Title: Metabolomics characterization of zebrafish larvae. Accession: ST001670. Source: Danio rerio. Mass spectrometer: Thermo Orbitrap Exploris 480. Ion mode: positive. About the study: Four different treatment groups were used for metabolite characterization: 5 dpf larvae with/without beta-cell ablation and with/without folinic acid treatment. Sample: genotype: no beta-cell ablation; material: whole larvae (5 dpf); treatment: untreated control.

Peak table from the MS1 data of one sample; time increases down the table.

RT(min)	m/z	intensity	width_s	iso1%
4.44	195.071	1.6e5	24	-
4.44	296.127	1.6e5	26	-
4.44	328.089	9.6e4	14	-
4.45	296.121	3.6e5	29	-
4.45	89.396	3.0e5	15	-
4.45	278.108	1.9e5	28	-
4.45	118.061	1.3e5	12	-
4.46	298.105	6.7e5	29	12
4.46	370.099	1.2e5	33	-
4.46	751.544	1.1e5	22	-
4.48	254.088	6.6e5	31	13
4.48	327.141	3.1e5	31	-
4.48	532.173	1.5e5	15	25
4.48	846.565	1.2e5	16	-
4.49	82.053	3.5e5	24	-
4.50	190.180	6.4e5	26	-
4.50	236.090	5.7e5	16	-
4.50	613.173	4.1e5	28	-
4.50	750.541	2.1e5	37	-
4.50	728.523	1.8e5	42	-
4.50	332.331	1.6e5	22	-
4.50	89.507	1.6e5	11	-
4.50	209.086	1.4e5	29	-
4.51	219.070	1.5e5	24	-
4.51	262.130	1.5e5	20	-
4.51	74.025	1.2e5	14	-
4.51	193.059	1.1e5	22	-
4.52	523.372	9.4e4	20	-
4.54	210.062	1.5e5	30	-
4.55	236.065	5.2e5	26	-
4.55	296.081	2.6e5	21	-
4.55	236.058	2.3e5	13	-
4.55	174.149	1.1e5	11	-
4.55	296.133	8.9e4	16	-
4.55	278.062	8.8e4	9	-
4.58	334.055	2.3e5	32	-
4.58	634.481	1.2e5	15	-
4.59	207.044	1.2e5	14	-
4.59	116.071	1.1e5	14	-
4.59	86.505	9.4e4	8	-
